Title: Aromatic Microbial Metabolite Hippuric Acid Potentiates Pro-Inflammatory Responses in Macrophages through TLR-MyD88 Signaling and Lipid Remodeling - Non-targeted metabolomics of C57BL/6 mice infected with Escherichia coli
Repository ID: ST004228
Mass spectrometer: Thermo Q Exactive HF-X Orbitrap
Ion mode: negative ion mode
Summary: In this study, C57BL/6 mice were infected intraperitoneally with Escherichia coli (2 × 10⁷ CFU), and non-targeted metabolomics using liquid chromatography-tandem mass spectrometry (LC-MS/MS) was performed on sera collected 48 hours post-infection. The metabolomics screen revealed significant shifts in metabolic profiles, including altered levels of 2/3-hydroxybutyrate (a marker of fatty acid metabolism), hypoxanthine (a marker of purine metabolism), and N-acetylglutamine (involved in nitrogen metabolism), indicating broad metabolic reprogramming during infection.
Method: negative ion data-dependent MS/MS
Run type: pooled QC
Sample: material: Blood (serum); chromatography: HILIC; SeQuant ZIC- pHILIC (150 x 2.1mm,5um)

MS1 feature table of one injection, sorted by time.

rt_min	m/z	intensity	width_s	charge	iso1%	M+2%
7.80	166.0133	8.3e5	28	-	-	-
7.80	179.0561	7.8e5	11	-	-	-
7.80	359.0484	5.5e5	19	1	14	-
7.82	138.0196	4.8e6	9	-	-	-
7.82	101.0608	4.4e6	23	-	-	-
7.82	129.0921	2.0e6	13	-	-	-
7.82	165.0054	1.3e6	17	-	-	-
7.82	174.9566	7.8e5	7	-	-	-
7.83	245.0432	1.8e6	8	1	8	-
7.83	158.1186	3.9e5	11	-	-	-
7.85	84.0091	2.0e6	10	-	-	-
7.89	190.0939	4.3e6	9	-	-	-
7.89	182.0320	8.2e5	21	-	-	-
7.91	89.0244	2.0e6	21	-	-	-
7.91	87.0087	8.0e5	17	-	-	-
7.91	391.1549	5.8e5	10	1	23	25
7.91	236.0019	3.9e5	8	-	-	-
7.92	114.0308	9.0e5	5	-	-	-
7.94	195.9058	2.4e6	10	-	-	-
7.94	220.0324	1.0e6	12	-	-	-
7.95	138.0196	4.6e6	21	-	-	-
7.95	164.0387	5.6e5	10	-	-	-
7.95	360.0929	3.9e5	10	1	19	-
7.96	134.8948	4.1e6	3	-	-	-
7.96	315.0810	4.2e5	10	-	-	-
7.98	174.9567	9.5e5	8	-	-	-
7.98	97.0043	7.9e5	12	-	-	-
7.98	158.0400	7.3e5	12	-	-	-
7.99	337.0630	7.0e5	10	1	10	-
7.99	377.0024	6.4e5	12	1	14	10
8.01	368.1247	7.5e5	12	1	13	-
8.01	299.0248	5.4e5	11	-	-	-
8.01	399.0956	3.9e5	8	1	19	-
8.02	105.9894	2.6e6	22	-	-	-
8.02	294.9764	7.1e5	10	1	10	-
8.02	385.1162	6.2e5	9	1	13	-
8.04	363.0232	4.0e5	11	-	-	-
8.05	117.9286	2.8e6	23	-	-	-
8.05	84.0091	2.1e6	6	-	-	-
8.05	191.0199	1.5e6	12	-	-	-
8.07	181.0719	4.1e6	10	1	7	2
8.07	98.9668	1.2e6	11	-	-	-
8.07	75.0088	1.1e6	9	-	-	-
8.08	195.9058	3.1e6	7	1	9	-
8.08	102.0560	1.6e6	14	1	5	-
8.08	216.8539	1.2e6	16	-	-	-
8.08	118.9182	1.0e6	20	-	-	-
8.08	192.9115	1.0e6	21	-	-	-
8.08	350.8608	6.8e5	16	1	26	14
8.08	294.8312	6.1e5	10	1	23	-
8.08	280.9972	4.3e5	10	-	-	-
8.09	93.0346	5.4e6	4	-	-	-
8.09	272.8835	4.7e6	19	-	-	-
8.09	174.9567	9.6e5	11	-	-	-
8.09	273.8833	8.5e5	19	1	10	6
8.11	173.0932	2.7e6	8	1	7	-
8.11	84.0091	2.0e6	4	-	-	-
8.11	235.9537	8.0e5	27	-	-	-
8.11	172.9579	7.0e5	26	-	-	-
8.11	196.9027	4.3e5	20	-	-	-
8.12	121.0295	3.4e6	15	-	-	-
8.12	147.0299	1.3e6	25	-	-	-
8.12	114.9340	1.2e6	21	-	-	-
8.12	87.0088	9.2e5	18	-	-	-
8.14	105.9894	2.8e6	6	-	-	-
8.14	254.0156	1.6e6	36	-	-	-
8.14	171.1391	1.3e6	71	-	-	-
8.14	76.9701	1.1e6	10	-	-	-
8.14	161.9136	1.1e6	17	-	-	-
8.14	85.9996	6.1e5	68	-	-	-
8.15	129.0921	2.0e6	18	-	-	-
8.15	191.0199	1.5e6	9	-	-	-
8.17	73.0295	2.2e6	12	-	-	-
8.18	101.0608	4.1e6	8	-	-	-
8.18	165.0406	2.7e6	8	-	-	-
8.18	308.0990	1.4e6	9	1	11	-
8.20	84.0091	2.0e6	7	-	-	-
8.20	966.5756	4.1e5	8	-	-	-
8.22	179.0562	1.0e6	9	-	-	-
8.22	966.3531	5.9e5	3	-	-	-
8.22	71.0138	5.2e5	10	-	-	-
8.22	966.4643	4.1e5	12	3	97	-
8.24	91.0221	6.2e6	19	-	-	-
8.24	165.0405	2.8e6	11	1	5	2
8.24	167.0211	1.5e6	4	-	-	-
8.24	135.8948	1.5e6	4	-	-	-
8.24	98.9668	1.3e6	17	-	-	-
8.24	76.9701	1.1e6	7	-	-	-
8.24	93.0014	8.5e5	10	-	-	-
8.24	132.9002	6.4e5	4	-	-	-
8.24	137.8918	5.1e5	4	-	-	-
8.24	966.6874	3.8e5	12	-	-	-
8.27	143.1077	3.9e6	8	-	-	-
8.27	219.1755	3.8e6	10	-	-	-
8.28	147.0299	1.4e6	8	-	-	-
8.28	174.9567	9.7e5	5	-	-	-
8.30	73.0295	2.1e6	4	-	-	-
8.31	93.0346	5.7e6	14	-	-	-
8.31	84.0091	2.2e6	9	-	-	-
8.33	113.0244	5.6e6	4	-	-	-
8.33	121.0294	3.2e6	13	-	-	-
8.33	191.0198	2.0e6	5	-	-	-
8.34	134.8946	6.5e6	4	-	-	-
8.34	96.9698	2.7e6	15	-	-	-
8.34	136.8916	2.0e6	4	-	-	-
8.34	174.9567	1.4e6	4	-	-	-
8.34	157.0367	1.2e6	15	-	-	-
8.34	76.9700	9.8e5	8	-	-	-
8.34	167.0210	9.3e5	4	-	-	-
8.34	135.8947	5.5e5	4	-	-	-
8.36	161.0455	2.8e6	4	-	-	-
8.36	175.0248	2.0e6	6	-	-	-
8.36	361.0075	1.4e6	11	-	-	-
8.37	178.9033	1.2e6	59	-	-	-
8.37	282.0335	4.8e5	10	-	-	-
8.37	503.2114	3.9e5	8	1	25	-
8.39	119.0349	2.2e6	5	-	-	-
8.39	85.0295	1.6e6	6	-	-	-
8.39	279.9813	1.1e6	38	-	-	-
8.39	245.0125	7.5e5	9	1	10	-
8.40	166.0543	5.9e6	10	-	-	-
8.40	117.9286	3.5e6	13	1	6	-
8.40	288.1203	3.4e6	8	1	11	-
8.40	147.0298	2.3e6	28	-	-	-
8.40	283.0299	1.9e6	10	1	6	-
8.40	425.1113	1.5e6	15	1	17	-
8.40	118.9268	8.6e5	19	-	-	-
8.40	275.0233	7.6e5	10	1	9	-
8.40	304.9779	6.3e5	26	-	-	-
8.40	273.0076	5.8e5	12	-	-	-
8.40	416.1789	5.7e5	8	1	21	-
8.42	87.0452	3.2e6	23	-	-	-
8.42	175.0248	2.5e6	8	1	6	-
8.42	141.0169	5.7e5	13	-	-	-
8.42	424.1149	3.7e5	14	-	-	-
8.43	101.0244	6.0e6	7	-	-	-
8.43	161.0455	5.2e6	4	-	-	-
8.43	138.0196	4.5e6	14	-	-	-
8.43	101.0608	4.2e6	16	-	-	-
8.43	219.1755	4.0e6	38	-	-	-
8.43	115.0764	3.9e6	6	-	-	-
8.43	157.1233	3.7e6	4	-	-	-
8.43	87.0088	2.9e6	9	-	-	-
8.43	105.9894	2.7e6	39	-	-	-
8.43	174.9567	1.7e6	15	-	-	-
8.43	75.0087	1.0e6	52	-	-	-
8.43	463.0937	7.1e5	9	1	19	-
8.43	445.0830	6.1e5	11	1	13	-
8.44	143.1077	4.2e6	9	-	-	-
8.44	547.1694	2.7e6	11	1	18	5
8.44	296.9663	6.5e5	12	-	-	-
8.44	276.9869	5.4e5	39	-	-	-
8.44	486.9995	5.0e5	31	-	-	-
8.46	215.0330	6.1e6	8	1	7	39
8.46	143.0349	3.4e6	8	-	-	-
8.46	114.9340	1.4e6	30	-	-	-
8.46	79.9574	1.4e6	3	-	-	-
8.46	546.1731	6.0e5	12	-	-	-
8.47	161.0456	5.5e6	2	-	-	-
8.49	195.0511	3.9e6	3	-	-	-
8.49	85.0295	2.3e6	6	-	-	-
8.49	239.1151	1.7e6	9	1	11	-
8.49	103.9989	4.3e5	201	-	-	-
8.49	193.0354	4.0e5	11	-	-	-
8.50	335.0954	9.5e5	10	-	-	-
8.50	206.0105	4.9e5	8	-	-	-
8.50	83.0139	4.6e5	7	-	-	-
8.51	271.0042	2.6e6	7	1	5	9
8.53	91.0221	6.1e6	13	-	-	-
8.53	125.0107	5.8e6	6	-	-	-
8.53	195.0510	5.2e6	8	-	-	-
8.53	138.0196	4.5e6	11	-	-	-
8.53	73.0295	2.5e6	32	-	-	-
8.53	298.1144	1.6e6	16	-	-	-
8.53	492.1204	5.4e5	11	-	-	-
8.53	124.0146	5.2e5	5	-	-	-
8.54	123.9959	1.0e6	3	-	-	-
8.54	123.9991	5.7e5	3	-	-	-
8.54	124.0171	3.9e5	14	-	-	-
8.55	126.0114	2.2e6	5	-	-	-
8.55	96.9697	2.2e6	17	-	-	-
8.55	124.4100	1.2e6	5	-	-	-
8.55	123.6063	1.2e6	11	-	-	-
8.55	124.0021	6.3e5	7	-	-	-
8.57	306.0667	8.2e5	17	-	-	-
8.58	124.0193	1.1e6	4	-	-	-
8.60	115.0764	4.0e6	19	-	-	-
8.60	123.0616	8.5e5	10	-	-	-
8.61	101.0607	4.0e6	9	-	-	-
8.61	125.0066	3.9e6	14	-	-	-
8.62	143.1076	4.0e6	12	-	-	-
8.62	157.1233	3.9e6	16	-	-	-
8.62	111.9471	1.9e6	15	-	-	-
8.62	624.0672	6.8e5	10	-	-	-
8.63	84.0091	2.2e6	10	-	-	-
8.63	499.0520	1.5e6	11	1	8	18
8.63	81.9531	5.7e5	13	-	-	-
8.63	749.0825	5.3e5	10	-	-	-
8.63	106.9808	4.0e5	15	-	-	-
8.65	171.0064	3.0e6	9	-	-	-
